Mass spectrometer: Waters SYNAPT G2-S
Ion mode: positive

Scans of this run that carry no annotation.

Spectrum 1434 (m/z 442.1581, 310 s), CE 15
[64.0035:81]
[104.0599:39]
[158.9123:49]
[159.0432:100]
[165.0570:73]
[203.0962:53]
[214.0967:43]
[267.9352:54]
[313.9153:39]
[318.3158:51]
[330.1927:39]
[346.2429:43]
[368.7951:71]
[380.0312:56]

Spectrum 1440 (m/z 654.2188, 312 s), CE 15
[50.9488:39]
[70.9161:44]
[109.9121:41]
[159.0445:100]
[198.1509:41]
[308.0664:61]
[348.1384:46]
[409.2495:43]
[414.2806:64]
[450.1826:45]
[489.0557:51]
[495.2356:45]
[544.7222:68]
[563.8445:45]

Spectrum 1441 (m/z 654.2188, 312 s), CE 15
[143.0813:18]
[159.0427:100]
[177.0557:20]
[211.1669:18]
[337.0828:15]
[430.9303:13]
[458.2828:15]
[459.4111:17]
[522.8815:13]
[536.5464:22]
[556.2070:13]
[572.1053:14]
[578.1580:24]
[601.5002:14]

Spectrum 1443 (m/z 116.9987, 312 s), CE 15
[63.0261:64]
[65.0096:40]
[70.9932:44]
[73.9117:46]
[74.0493:49]
[78.9389:41]
[81.0788:67]
[83.8655:88]
[85.9597:42]
[92.0627:56]
[92.8804:100]
[94.9384:58]
[104.9454:43]
[109.8887:42]

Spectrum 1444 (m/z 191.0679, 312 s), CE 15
[62.9902:39]
[77.0064:48]
[81.0699:46]
[86.9880:48]
[101.0056:70]
[103.0198:63]
[113.0033:39]
[115.0196:40]
[116.9981:30]
[129.0366:30]
[133.0312:33]
[141.0323:36]
[149.0685:48]
[159.0460:100]

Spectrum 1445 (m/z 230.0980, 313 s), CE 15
[62.9905:82]
[106.9975:73]
[125.0210:59]
[125.9979:61]
[138.9827:52]
[144.0023:95]
[146.0917:57]
[151.0213:100]
[151.9967:57]
[159.0436:82]
[161.0200:55]
[172.0792:66]
[176.8420:52]
[189.1095:100]

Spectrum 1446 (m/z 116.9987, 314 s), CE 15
[116.9969:100]

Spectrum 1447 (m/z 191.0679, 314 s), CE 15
[63.9893:52]
[65.0378:26]
[77.0078:100]
[78.9851:84]
[107.0458:37]
[111.0278:26]
[118.0037:26]
[131.0146:26]
[133.9989:31]
[136.0887:39]
[152.1125:41]
[159.0418:91]
[161.0405:38]
[176.0757:23]

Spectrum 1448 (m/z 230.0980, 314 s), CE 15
[62.9903:55]
[108.9756:95]
[113.0033:41]
[113.0405:43]
[122.9918:34]
[131.0159:61]
[138.9816:48]
[153.0277:48]
[159.0443:50]
[168.9966:93]
[170.1414:36]
[173.1689:80]
[188.1008:100]
[197.0443:39]

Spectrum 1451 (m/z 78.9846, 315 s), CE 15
[59.5285:100]
[75.0849:91]

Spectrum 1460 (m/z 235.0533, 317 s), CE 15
[122.9530:17]
[124.9632:17]
[138.9495:100]
[140.9653:34]
[144.0176:13]
[148.9698:17]
[159.0449:25]
[161.9686:13]
[164.9619:27]
[167.9443:34]
[174.9840:17]
[187.7772:20]
[194.1497:25]
[235.0553:57]

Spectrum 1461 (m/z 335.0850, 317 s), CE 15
[78.9847:10]
[122.9544:25]
[138.9490:100]
[139.9474:14]
[140.9640:13]
[156.9583:25]
[159.0435:14]
[162.9846:21]
[164.9624:12]
[190.9778:18]
[194.9722:10]
[200.9980:24]
[219.0083:31]
[261.0519:37]

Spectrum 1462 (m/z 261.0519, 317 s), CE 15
[78.9859:40]
[79.0532:26]
[103.0203:43]
[122.9547:63]
[123.0664:62]
[130.9403:24]
[138.9479:100]
[140.9452:27]
[140.9641:35]
[143.0779:35]
[146.9565:35]
[162.9833:45]
[166.9827:26]
[221.0177:25]

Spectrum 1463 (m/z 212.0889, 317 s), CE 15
[78.9829:22]
[97.0743:23]
[110.0697:16]
[116.9993:23]
[122.9530:23]
[123.0524:16]
[127.0846:21]
[127.1129:17]
[135.0022:100]
[137.0925:17]
[138.9844:16]
[140.9652:24]
[159.0441:50]
[166.1294:18]

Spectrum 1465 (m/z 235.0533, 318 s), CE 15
[83.0491:21]
[127.1191:18]
[130.1281:17]
[138.9475:62]
[139.9493:100]
[140.0764:16]
[140.9791:18]
[142.0003:19]
[156.9573:26]
[193.0914:22]
[213.1659:17]
[217.0165:20]
[219.0440:18]
[235.0552:40]

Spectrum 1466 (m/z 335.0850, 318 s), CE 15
[122.9548:32]
[138.9480:100]
[140.9642:12]
[156.9585:43]
[159.0427:25]
[162.9838:30]
[164.9635:16]
[182.9890:18]
[190.9778:25]
[194.9736:12]
[200.9961:22]
[219.0072:48]
[261.0513:49]
[262.0566:12]

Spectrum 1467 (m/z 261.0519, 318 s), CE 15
[78.9833:14]
[78.9865:12]
[104.9464:12]
[108.9591:21]
[120.9758:18]
[122.9540:100]
[136.9681:15]
[138.9489:81]
[146.9572:15]
[147.9535:20]
[162.9846:20]
[190.9769:18]
[210.7875:17]
[221.0109:13]

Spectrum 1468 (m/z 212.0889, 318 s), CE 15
[74.0604:32]
[78.9848:27]
[104.9462:53]
[122.9529:39]
[124.0867:36]
[126.1009:89]
[140.9625:100]
[140.9671:34]
[153.0006:46]
[154.1300:48]
[158.9508:32]
[159.0612:44]
[169.1360:48]
[183.0131:30]

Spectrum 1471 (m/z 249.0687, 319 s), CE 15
[60.0185:52]
[61.0506:61]
[61.9964:94]
[70.0160:42]
[80.9152:75]
[117.8652:43]
[122.9561:86]
[180.1505:45]
[183.1494:42]
[216.8169:45]
[217.2558:53]
[223.0760:44]
[243.1546:57]
[249.0705:100]

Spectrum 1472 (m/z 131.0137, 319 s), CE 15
[82.1049:100]
[91.0918:37]
[126.8482:51]

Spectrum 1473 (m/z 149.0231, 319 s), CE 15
[77.0026:78]
[77.0063:30]
[113.0043:71]
[113.0102:68]
[127.8641:55]
[149.0231:100]

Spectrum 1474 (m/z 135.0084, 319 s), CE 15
[80.0195:62]
[112.6377:29]
[116.9996:100]

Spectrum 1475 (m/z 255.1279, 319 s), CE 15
[120.9732:23]
[124.0043:24]
[125.0674:46]
[126.1022:12]
[136.9672:12]
[138.9465:100]
[160.0411:13]
[168.1323:22]
[169.1389:16]
[176.0735:36]
[195.0389:25]
[202.0807:15]
[202.0882:12]
[222.0618:47]

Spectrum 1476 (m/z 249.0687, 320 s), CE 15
[122.9548:69]
[124.0722:42]
[129.0366:69]
[131.0129:81]
[135.0714:55]
[138.1010:58]
[145.9767:100]
[161.0048:44]
[176.9802:37]
[179.0405:35]
[194.0641:37]
[232.0564:35]
[235.0836:65]
[249.0706:76]

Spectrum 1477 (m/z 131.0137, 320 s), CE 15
[72.2520:100]
[78.9839:95]
[107.0585:37]
[127.7557:65]

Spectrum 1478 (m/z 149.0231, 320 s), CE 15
[71.0685:36]
[78.9860:49]
[79.0023:47]
[93.0004:89]
[103.9927:100]
[114.0864:56]
[135.0905:44]

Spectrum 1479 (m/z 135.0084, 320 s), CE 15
[61.8380:56]
[62.9903:56]
[78.9854:96]
[135.0057:100]

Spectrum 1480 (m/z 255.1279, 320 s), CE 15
[81.9768:14]
[104.0154:28]
[136.9722:26]
[138.9442:25]
[138.9486:100]
[156.9539:25]
[156.9597:16]
[158.9563:17]
[164.9631:26]
[169.1360:28]
[179.0112:25]
[195.0423:16]
[229.1221:16]
[238.1069:44]

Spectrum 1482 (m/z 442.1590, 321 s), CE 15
[60.0583:31]
[62.9382:32]
[118.1201:30]
[131.9646:34]
[159.0448:100]
[168.0434:36]
[194.8603:52]
[197.8480:32]
[210.9138:35]
[309.0939:37]
[336.1204:33]
[383.6678:30]
[383.9671:30]
[425.9876:30]

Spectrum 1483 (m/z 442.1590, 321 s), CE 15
[81.0683:17]
[100.0749:8]
[120.9999:8]
[123.8436:7]
[134.9718:10]
[159.0446:100]
[253.0928:8]
[263.8922:8]
[277.1992:6]
[279.2918:7]
[280.7152:11]
[312.3018:16]
[393.4438:9]
[423.2120:8]

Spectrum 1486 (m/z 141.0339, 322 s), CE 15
[59.9684:53]
[59.9829:47]
[67.8832:45]
[79.0217:40]
[80.9126:44]
[87.1121:100]
[93.0337:57]
[101.8785:53]
[106.0067:44]
[116.9827:85]
[118.9959:62]
[125.8495:53]
[127.9968:40]
[136.8366:49]

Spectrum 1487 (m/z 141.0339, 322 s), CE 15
[82.0649:48]
[103.0631:63]
[119.0126:100]
[125.9964:48]

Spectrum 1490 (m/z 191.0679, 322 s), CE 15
[71.0494:39]
[78.9833:92]
[78.9861:77]
[79.9837:58]
[93.0014:39]
[113.1032:73]
[116.9995:83]
[130.0405:50]
[131.0773:47]
[133.0308:52]
[159.0452:100]
[160.0478:49]
[164.0781:39]
[178.2078:39]

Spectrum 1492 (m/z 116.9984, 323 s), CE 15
[50.3630:86]
[86.1330:100]
[87.4655:44]
[92.1033:42]
[116.9961:35]

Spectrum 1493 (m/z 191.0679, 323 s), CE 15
[62.9888:27]
[78.9829:31]
[80.9883:17]
[87.0268:21]
[102.0069:15]
[103.0167:21]
[103.0209:48]
[113.0033:34]
[116.9981:100]
[131.0121:38]
[133.0287:20]
[138.9489:23]
[159.0437:24]
[162.0968:17]

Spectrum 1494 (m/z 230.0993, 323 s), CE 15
[78.9831:49]
[99.0442:59]
[108.0783:43]
[116.9969:59]
[120.9752:25]
[123.0067:36]
[129.0335:31]
[138.9854:100]
[149.0244:41]
[152.9996:42]
[159.0439:93]
[192.2480:44]
[213.8058:31]
[226.1317:34]

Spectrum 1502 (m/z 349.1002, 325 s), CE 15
[53.9750:15]
[77.0640:20]
[122.9543:72]
[138.9491:77]
[162.9836:41]
[164.9630:24]
[166.8505:17]
[179.8625:18]
[189.0016:16]
[190.9813:42]
[219.0087:100]
[261.0534:82]
[262.0532:16]
[315.9457:26]

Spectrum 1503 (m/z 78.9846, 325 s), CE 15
[72.7278:32]
[76.4723:100]

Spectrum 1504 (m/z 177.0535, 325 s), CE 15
[62.9885:27]
[78.9843:100]
[86.9906:29]
[87.0260:27]
[101.0023:19]
[103.0195:25]
[104.9998:23]
[115.0204:22]
[116.0198:27]
[121.9808:16]
[129.0369:32]
[135.0084:71]
[159.0408:45]
[160.0424:24]

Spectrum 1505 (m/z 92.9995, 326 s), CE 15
[89.7604:100]

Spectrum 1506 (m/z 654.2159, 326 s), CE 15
[104.9991:19]
[135.0092:15]
[159.0447:100]
[159.1951:25]
[177.0521:82]
[177.0587:28]
[178.0547:33]
[286.1545:17]
[300.2773:15]
[365.8834:17]
[445.1563:30]
[577.3539:18]
[602.7699:23]
[622.1989:33]

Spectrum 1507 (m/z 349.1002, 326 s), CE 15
[79.0533:10]
[122.9549:52]
[138.9496:100]
[156.9584:12]
[162.9799:14]
[162.9848:36]
[164.9627:22]
[176.9658:15]
[182.9893:10]
[188.9971:18]
[190.9790:36]
[200.9949:13]
[219.0069:71]
[261.0515:53]

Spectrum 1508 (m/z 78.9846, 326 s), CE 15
[69.6538:100]

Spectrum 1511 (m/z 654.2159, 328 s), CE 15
[78.9868:17]
[159.0438:100]
[159.0498:14]
[161.0436:10]
[177.0491:5]
[177.0540:15]
[253.0826:8]
[271.1218:8]
[283.2469:8]
[328.8652:9]
[335.0815:18]
[397.3142:11]
[443.1204:9]
[495.4089:9]

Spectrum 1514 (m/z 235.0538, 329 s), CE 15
[115.0204:11]
[116.9961:12]
[136.0065:19]
[138.9500:81]
[156.9584:29]
[160.0384:11]
[162.9797:22]
[164.9612:10]
[165.2055:12]
[194.9759:11]
[199.9169:12]
[208.1057:14]
[218.0999:14]
[235.0564:100]

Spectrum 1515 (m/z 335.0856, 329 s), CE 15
[122.9539:24]
[138.9489:100]
[139.9493:9]
[140.9635:9]
[156.9588:22]
[159.0446:17]
[162.9831:20]
[164.9626:20]
[190.9774:25]
[194.9726:16]
[200.9977:13]
[219.0080:50]
[261.0515:56]
[263.0508:10]

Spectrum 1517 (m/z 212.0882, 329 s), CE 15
[67.0564:31]
[78.9854:100]
[97.0734:37]
[106.9945:38]
[122.9557:83]
[125.0919:27]
[132.0479:37]
[138.9500:34]
[140.9653:43]
[147.0448:36]
[149.0243:43]
[156.9567:35]
[168.1343:30]
[182.0888:79]

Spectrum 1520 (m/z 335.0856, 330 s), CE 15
[122.9536:27]
[138.9485:100]
[139.9490:14]
[156.9580:30]
[159.0420:16]
[162.9839:18]
[164.9629:23]
[176.9994:13]
[190.9769:26]
[194.9720:14]
[200.9979:14]
[202.9765:14]
[219.0093:37]
[261.0529:46]

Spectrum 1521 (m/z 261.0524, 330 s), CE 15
[79.9831:43]
[113.0062:41]
[122.9545:77]
[138.9487:71]
[146.9537:78]
[149.0779:31]
[156.9607:44]
[158.0213:40]
[162.9843:100]
[163.9843:30]
[164.9644:75]
[198.9850:31]
[200.9997:33]
[201.0891:30]

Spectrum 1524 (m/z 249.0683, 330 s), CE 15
[60.0687:100]
[63.9729:61]
[75.0388:67]
[103.0490:62]
[108.0755:100]
[124.0846:81]
[124.8875:78]
[152.9622:75]
[153.1251:88]
[160.8958:61]
[169.0994:64]
[188.8751:78]
[212.9946:71]
[228.7385:61]

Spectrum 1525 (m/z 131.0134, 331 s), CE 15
[62.9903:55]
[66.0393:46]
[104.9980:71]
[106.0831:88]
[131.0113:100]

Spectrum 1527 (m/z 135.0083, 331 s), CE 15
[125.0066:100]
[135.0083:37]

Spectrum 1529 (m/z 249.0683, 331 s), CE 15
[78.9847:26]
[118.0018:45]
[122.9527:40]
[124.9814:33]
[140.9429:33]
[150.0100:27]
[157.9605:23]
[162.9848:100]
[164.0910:85]
[170.0240:42]
[183.0084:28]
[207.0552:53]
[249.0646:26]
[249.0697:88]

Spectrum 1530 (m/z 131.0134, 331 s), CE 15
[96.2354:100]

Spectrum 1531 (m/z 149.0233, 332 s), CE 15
[70.0684:48]
[71.0603:55]
[92.9992:100]
[115.0901:45]
[116.9989:57]
[119.0159:39]
[131.0147:61]

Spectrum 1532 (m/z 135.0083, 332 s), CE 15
[55.6765:100]
[62.9885:61]
[92.9973:53]

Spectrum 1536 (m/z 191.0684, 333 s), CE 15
[78.9858:35]
[85.0133:29]
[87.0921:55]
[89.0047:35]
[92.9987:76]
[103.0207:79]
[111.0910:48]
[113.0038:25]
[116.9988:44]
[118.9951:49]
[119.0145:100]
[120.0161:26]
[131.0147:29]
[159.0450:86]

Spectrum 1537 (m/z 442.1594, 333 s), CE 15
[113.0076:8]
[141.0351:16]
[142.9605:9]
[159.0424:100]
[192.8011:14]
[200.9661:18]
[210.8728:10]
[234.1151:8]
[265.1115:8]
[291.0981:11]
[302.7744:8]
[325.1777:8]
[340.1515:9]
[427.1079:13]

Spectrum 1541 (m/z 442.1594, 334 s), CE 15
[78.9848:7]
[79.9864:12]
[109.9887:9]
[129.0323:11]
[135.0054:8]
[148.8316:8]
[158.9812:21]
[159.0450:100]
[160.0412:12]
[161.0402:8]
[167.1156:10]
[177.0545:10]
[249.9862:14]
[343.1498:8]

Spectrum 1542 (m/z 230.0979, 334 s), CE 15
[78.9829:28]
[103.0209:33]
[124.9653:54]
[131.0123:33]
[132.9900:29]
[135.0075:39]
[141.0312:26]
[144.0784:33]
[151.9779:31]
[159.0436:97]
[170.1241:35]
[189.1015:37]
[198.9137:100]
[216.9234:44]

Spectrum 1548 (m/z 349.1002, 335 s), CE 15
[78.9854:28]
[122.9535:84]
[138.9485:91]
[159.0429:26]
[162.9830:28]
[164.9628:66]
[170.1666:20]
[189.0001:21]
[190.9788:45]
[200.9972:89]
[219.0075:100]
[261.0536:73]
[261.0590:34]
[298.2677:24]

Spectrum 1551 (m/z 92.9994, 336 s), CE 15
[60.2117:100]
[67.5486:93]

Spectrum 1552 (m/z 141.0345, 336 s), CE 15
[116.8327:100]

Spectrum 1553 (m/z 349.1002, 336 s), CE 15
[122.9553:44]
[138.9491:76]
[140.9463:17]
[140.9667:16]
[156.9569:26]
[162.9838:52]
[164.9622:38]
[174.9850:19]
[194.9698:15]
[200.9974:28]
[201.0029:21]
[208.9886:16]
[219.0077:100]
[261.0538:48]

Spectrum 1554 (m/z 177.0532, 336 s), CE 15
[75.0258:54]
[78.9845:77]
[85.0109:51]
[103.0169:17]
[103.0203:42]
[116.9992:100]
[129.0360:16]
[131.0138:27]
[133.0313:18]
[135.0074:27]
[138.1077:26]
[148.8792:49]
[159.0460:74]
[161.0464:21]

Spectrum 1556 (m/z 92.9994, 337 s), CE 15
[76.3475:100]

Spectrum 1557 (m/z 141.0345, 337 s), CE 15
[69.0431:80]
[97.0741:90]
[103.0187:100]
[111.9834:80]

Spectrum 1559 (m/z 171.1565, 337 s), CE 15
[57.0378:35]
[58.9315:28]
[80.9214:31]
[89.1096:28]
[92.1041:25]
[103.0520:33]
[105.9151:31]
[134.1052:62]
[145.0822:33]
[147.0426:41]
[149.8746:36]
[158.8219:34]
[161.0701:43]
[168.1908:100]

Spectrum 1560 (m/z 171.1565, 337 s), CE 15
[97.0100:43]
[105.0347:22]
[111.0911:65]
[113.0650:24]
[132.0551:88]
[146.0710:35]
[153.1150:79]
[155.9917:100]
[157.0800:26]
[158.0363:40]

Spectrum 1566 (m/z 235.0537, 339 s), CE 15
[108.0096:29]
[120.9383:23]
[122.9532:29]
[127.8817:17]
[138.9474:77]
[149.9987:16]
[164.9696:26]
[172.9708:20]
[177.1999:20]
[181.0595:18]
[184.0821:28]
[194.9706:16]
[217.0456:21]
[235.0543:100]

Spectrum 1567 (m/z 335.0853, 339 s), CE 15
[78.9847:7]
[122.9551:27]
[138.9490:100]
[139.9479:10]
[140.9462:8]
[156.9581:21]
[159.0446:11]
[162.9838:14]
[164.9636:13]
[190.9767:20]
[194.9715:13]
[200.9983:19]
[219.0079:31]
[261.0536:33]

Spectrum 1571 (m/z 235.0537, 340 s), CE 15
[80.0520:37]
[106.0633:17]
[123.9553:28]
[138.9480:100]
[140.1126:25]
[156.9594:20]
[163.0839:31]
[178.0324:12]
[182.9870:13]
[183.0842:12]
[197.0388:17]
[198.0396:14]
[202.9765:23]
[235.0530:58]

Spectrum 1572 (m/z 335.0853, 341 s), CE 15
[79.0550:13]
[122.9541:34]
[138.9485:100]
[140.9664:11]
[156.9591:37]
[159.0450:20]
[162.9844:32]
[164.9628:21]
[190.9785:21]
[194.9734:20]
[200.9981:21]
[202.9780:27]
[219.0081:52]
[261.0533:62]

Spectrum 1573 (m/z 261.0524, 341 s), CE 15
[105.9460:37]
[106.9621:18]
[113.1056:23]
[122.9540:100]
[123.9563:20]
[138.9502:25]
[140.9447:21]
[146.9539:29]
[150.0784:20]
[160.0485:17]
[162.9817:21]
[176.9643:20]
[180.9914:16]
[234.8284:15]

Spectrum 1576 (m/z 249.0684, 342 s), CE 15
[71.9802:100]
[89.0168:69]
[91.9428:65]
[97.0844:75]
[98.1184:67]
[101.0868:59]
[135.9745:72]
[140.9813:71]
[142.0378:81]
[150.1366:82]
[161.8221:58]
[203.0674:89]
[235.1994:62]
[249.0661:67]

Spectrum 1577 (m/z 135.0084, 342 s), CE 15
[93.0401:100]
[130.7089:91]

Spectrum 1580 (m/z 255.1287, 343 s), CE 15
[120.9397:46]
[122.9966:45]
[123.0785:55]
[138.9489:83]
[140.9449:100]
[156.9581:87]
[159.9554:47]
[172.0758:42]
[202.0838:88]
[211.1870:63]
[212.0772:45]
[231.1091:60]
[238.1045:83]
[255.1297:53]

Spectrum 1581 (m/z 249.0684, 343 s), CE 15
[122.9527:31]
[124.9508:27]
[124.9703:16]
[131.0148:16]
[140.9631:29]
[144.9603:26]
[169.0252:26]
[173.9711:17]
[178.0945:24]
[188.1312:16]
[232.9924:23]
[233.1831:19]
[241.2023:33]
[249.0689:100]

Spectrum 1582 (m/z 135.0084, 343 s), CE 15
[107.0153:47]
[116.9993:100]
[135.0047:65]

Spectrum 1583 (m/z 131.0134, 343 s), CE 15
[57.5852:48]
[62.9903:100]
[78.9858:45]
[111.0878:61]

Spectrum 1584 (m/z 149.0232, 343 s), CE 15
[77.0064:79]
[92.9991:100]
[107.0121:99]
[107.0164:78]
[108.9925:49]
[119.0150:49]

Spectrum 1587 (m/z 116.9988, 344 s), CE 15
[56.9517:28]
[56.9650:24]
[56.9969:54]
[59.9633:100]
[69.0382:35]
[82.1053:30]
[85.1067:93]
[86.9665:46]
[89.8838:28]
[93.0163:42]
[97.9452:25]
[102.8867:26]
[104.9852:45]
[111.8797:85]

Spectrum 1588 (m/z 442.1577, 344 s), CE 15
[57.8952:9]
[78.9848:24]
[103.0203:19]
[135.0106:42]
[159.0431:100]
[160.0467:30]
[161.0422:33]
[242.7303:10]
[336.9584:10]
[363.3984:21]
[400.0198:10]
[401.2972:9]
[402.3134:13]
[411.2082:9]

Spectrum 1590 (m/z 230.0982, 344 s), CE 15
[84.0811:54]
[103.0217:100]
[117.0014:31]
[122.9910:31]
[125.0453:45]
[129.0359:58]
[129.0983:32]
[133.0300:32]
[134.9897:41]
[153.0004:70]
[155.0268:35]
[159.0450:34]
[160.0467:37]
[183.0145:39]

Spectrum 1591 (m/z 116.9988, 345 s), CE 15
[78.9830:100]
[93.3221:74]

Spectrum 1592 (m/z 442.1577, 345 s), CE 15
[78.9830:16]
[91.0532:14]
[113.0010:17]
[135.0069:22]
[159.0422:100]
[177.0546:15]
[179.1375:26]
[184.0613:22]
[235.0583:17]
[261.1234:17]
[370.1035:19]
[371.9135:16]
[373.0283:16]
[399.1810:27]

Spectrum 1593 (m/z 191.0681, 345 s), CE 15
[62.9889:49]
[68.0776:32]
[77.0046:37]
[98.0114:76]
[104.0191:34]
[105.0002:48]
[113.0033:49]
[116.9980:57]
[119.0157:67]
[122.0695:51]
[126.0764:43]
[131.0294:40]
[159.0425:100]
[159.0470:36]

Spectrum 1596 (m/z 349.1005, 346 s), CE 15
[78.9850:27]
[122.9551:90]
[138.9489:100]
[162.9846:47]
[164.9639:62]
[164.9884:27]
[178.9798:24]
[190.9760:47]
[200.9986:47]
[219.0096:79]
[220.0105:41]
[241.1191:23]
[244.8393:23]
[261.0516:85]

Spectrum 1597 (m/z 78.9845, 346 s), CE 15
[58.1223:50]
[59.7536:61]
[69.0676:43]
[69.0797:100]

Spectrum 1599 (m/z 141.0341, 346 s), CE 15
[61.9461:100]
[78.9843:37]
[103.0201:25]
[113.9976:29]

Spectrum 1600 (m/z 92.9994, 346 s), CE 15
[66.7298:100]
